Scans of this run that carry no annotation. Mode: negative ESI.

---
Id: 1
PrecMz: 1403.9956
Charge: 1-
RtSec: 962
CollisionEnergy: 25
moz: [78.9569,115.9188,152.9948,223.1077,255.2330,281.2481,391.2282,409.2350,417.2416,673.4810,729.5072,1403.9791]
relInt: [0.25,0.06,0.53,0.07,1.00,0.74,0.48,0.10,0.32,0.53,0.10,0.21]

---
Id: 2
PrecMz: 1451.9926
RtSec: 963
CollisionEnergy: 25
moz: [136.0480,152.9954,178.9097,223.1270,247.2811,255.2323,281.2494,291.0793]
relInt: [0.24,0.32,0.27,0.25,0.25,0.57,1.00,0.29]

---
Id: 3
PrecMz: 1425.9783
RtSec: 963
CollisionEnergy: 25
moz: [152.9957,154.8783,255.2335,281.2487,831.4586,1365.5115,1425.9615]
relInt: [0.60,0.30,1.00,0.82,0.46,0.34,0.91]

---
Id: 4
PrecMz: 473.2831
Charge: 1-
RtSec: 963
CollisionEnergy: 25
moz: [86.8365,150.8459,199.8436,201.4554,231.6788,473.2820]
relInt: [0.05,0.05,0.05,0.05,0.05,1.00]

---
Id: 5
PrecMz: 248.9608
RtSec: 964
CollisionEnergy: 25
moz: [112.9843]
relInt: [1.00]

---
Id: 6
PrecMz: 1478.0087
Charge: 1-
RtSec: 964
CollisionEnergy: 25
moz: [152.9945,281.2488,294.7742,409.8110,417.2386,531.9524,551.4016,697.2262,840.0652,857.4724,1328.6627,1390.4442,1477.9949]
relInt: [0.22,1.00,0.12,0.11,0.17,0.14,0.13,0.16,0.12,0.33,0.15,0.15,0.41]

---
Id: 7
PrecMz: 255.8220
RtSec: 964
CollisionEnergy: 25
moz: [167.1676,219.8451,248.8601,255.8224]
relInt: [0.04,1.00,0.04,0.04]

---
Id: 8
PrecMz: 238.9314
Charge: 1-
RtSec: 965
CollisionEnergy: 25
moz: [102.9555,152.0370,195.1390]
relInt: [1.00,0.07,0.11]

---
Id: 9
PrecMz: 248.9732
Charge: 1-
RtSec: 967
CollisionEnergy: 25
moz: [112.9844,248.9731]
relInt: [0.02,1.00]

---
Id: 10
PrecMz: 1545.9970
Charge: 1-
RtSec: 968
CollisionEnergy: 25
moz: [90.7449,97.4750,97.4819,112.6755,115.3667,205.6194,253.9505,281.2493,1305.2782]
relInt: [0.34,0.79,1.00,0.32,0.33,0.36,0.35,0.46,0.42]

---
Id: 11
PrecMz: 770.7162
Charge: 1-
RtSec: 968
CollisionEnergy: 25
moz: [242.3005,416.3637,575.4260,575.5040,725.9105,735.5874,748.7328]
relInt: [0.41,0.40,0.96,1.00,0.41,0.48,0.45]

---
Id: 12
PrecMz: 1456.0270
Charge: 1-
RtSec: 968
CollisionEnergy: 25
moz: [78.9575,96.9684,152.9949,229.8997,279.2331,281.2487,283.2641,415.2271,417.2418,435.2518,697.4813,699.4998,755.5212]
relInt: [0.21,0.04,0.35,0.05,0.04,1.00,0.08,0.04,0.36,0.12,0.04,0.25,0.03]

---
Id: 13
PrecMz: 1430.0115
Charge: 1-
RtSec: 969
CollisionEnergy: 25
moz: [78.9569,95.0715,152.9953,175.2208,214.9788,234.0235,255.2333,281.2486,391.2259,417.2405,419.2543,435.2516,442.2599,673.4824,699.4919,701.5210,902.0928]
relInt: [0.24,0.08,0.50,0.07,0.07,0.08,0.47,1.00,0.25,0.49,0.08,0.17,0.09,0.25,0.13,0.12,0.10]

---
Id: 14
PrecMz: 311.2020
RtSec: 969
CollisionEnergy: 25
moz: [146.9605,149.0968,174.9553,177.1440,221.0395,222.8511,265.9322,311.1991]
relInt: [0.08,0.14,0.54,0.05,0.05,0.06,0.05,1.00]

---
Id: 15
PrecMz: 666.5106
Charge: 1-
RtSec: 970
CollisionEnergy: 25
moz: [79.0114,97.9589,117.0017,152.9947,175.1699,241.2175,242.9173,288.2931,373.7086,377.2076,575.4698,579.4036]
relInt: [0.23,0.24,0.25,0.38,0.20,1.00,0.22,0.26,0.28,0.53,0.92,0.23]

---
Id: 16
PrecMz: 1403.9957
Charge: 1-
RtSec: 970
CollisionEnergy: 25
moz: [75.9319,78.9572,152.9950,255.2333,281.2490,325.9742,391.2250,409.2388,417.2411,435.2534,673.4821,772.8664,836.4221,1155.0770,1248.9269,1279.4612,1403.9904]
relInt: [0.08,0.20,0.48,1.00,0.90,0.10,0.32,0.25,0.45,0.18,0.68,0.10,0.10,0.09,0.12,0.09,0.23]

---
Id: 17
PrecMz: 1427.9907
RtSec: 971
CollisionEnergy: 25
moz: [135.8882,140.8577,195.1461,281.2480,660.9692,776.7321,1078.0348,1427.9851]
relInt: [0.27,0.27,0.24,1.00,0.29,0.30,0.35,0.32]

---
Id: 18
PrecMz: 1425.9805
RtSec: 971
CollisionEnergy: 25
moz: [229.9431,255.2340,281.2483,636.7111,741.3091,1373.8893]
relInt: [1.00,0.66,0.85,0.63,0.66,0.65]

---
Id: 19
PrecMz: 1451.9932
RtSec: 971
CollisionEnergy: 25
moz: [93.8750,211.9982,229.9247,281.2495,292.8726,295.3486,1140.6588,1159.3745,1430.2223]
relInt: [0.50,0.50,0.58,1.00,0.48,0.50,0.66,0.68,0.60]

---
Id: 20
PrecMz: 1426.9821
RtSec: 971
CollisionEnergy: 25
moz: [89.0305,281.2485,338.2850,469.2061,575.4116]
relInt: [0.27,0.37,0.25,0.27,1.00]

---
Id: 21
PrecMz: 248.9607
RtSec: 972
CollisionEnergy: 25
moz: [112.9843]
relInt: [1.00]

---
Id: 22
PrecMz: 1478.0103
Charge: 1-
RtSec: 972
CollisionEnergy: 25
moz: [193.7982,281.2478,409.8703,504.8653,529.4202,534.5405,555.6801,574.8569,631.7895,1047.5725]
relInt: [0.57,1.00,0.69,0.65,0.74,0.73,0.64,0.81,0.65,0.71]

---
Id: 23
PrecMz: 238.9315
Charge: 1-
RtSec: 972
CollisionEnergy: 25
moz: [102.9555,112.9845,195.1389,197.9056,223.0278]
relInt: [1.00,0.08,0.12,0.05,0.06]

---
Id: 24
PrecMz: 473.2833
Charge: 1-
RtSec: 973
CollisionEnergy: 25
moz: [182.9868,183.1619,281.9331,412.2523,473.2824]
relInt: [0.06,0.05,0.05,0.05,1.00]

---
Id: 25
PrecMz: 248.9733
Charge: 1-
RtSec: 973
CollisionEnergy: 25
moz: [112.9843,248.9732]
relInt: [0.02,1.00]

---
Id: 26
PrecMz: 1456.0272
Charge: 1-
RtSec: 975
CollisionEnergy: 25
moz: [78.9573,144.8393,152.9952,281.2489,417.2426,435.2463,699.4948]
relInt: [0.20,0.10,0.39,1.00,0.35,0.14,0.28]

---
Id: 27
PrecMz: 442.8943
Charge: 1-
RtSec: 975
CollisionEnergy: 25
moz: [102.9555,170.9436,238.9319,239.7379,250.2768,330.3729]
relInt: [1.00,0.21,0.24,0.13,0.11,0.14]

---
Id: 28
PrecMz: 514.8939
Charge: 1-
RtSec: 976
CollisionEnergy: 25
moz: [174.9557,184.1345,192.0245,242.9429,259.2529,309.1719,323.0068,347.6939,369.0088,383.2507,429.9167,492.3811]
relInt: [1.00,0.57,0.44,0.88,0.50,0.47,0.56,0.48,0.52,0.52,0.48,0.52]

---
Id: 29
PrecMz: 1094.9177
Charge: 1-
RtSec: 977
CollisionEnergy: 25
moz: [83.9231,101.0226,113.0230,144.8232,245.7652,255.2329,434.7887,577.1765,648.6243,714.1832,792.6753,1019.3361]
relInt: [0.09,0.07,0.16,0.07,0.07,1.00,0.08,0.08,0.16,0.11,0.15,0.08]

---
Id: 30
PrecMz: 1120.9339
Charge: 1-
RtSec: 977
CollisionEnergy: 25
moz: [100.9230,101.0228,113.0228,213.7526,281.2488,295.2651,648.6285,770.1620,775.0388,792.6712]
relInt: [0.05,0.07,0.13,0.06,1.00,0.09,0.16,0.06,0.06,0.14]

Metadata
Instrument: Thermo Q Exactive Orbitrap
This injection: method: negative ion mode; run type: pooled QC; material: Renal cancer cells (RCC4); chromatography: Reversed phase; ACQUITY UPLC CSH C18 (150 x 2.1mm,1.7um); sample source: Renal cancer cells (RCC4) Factor Value[Ion
Data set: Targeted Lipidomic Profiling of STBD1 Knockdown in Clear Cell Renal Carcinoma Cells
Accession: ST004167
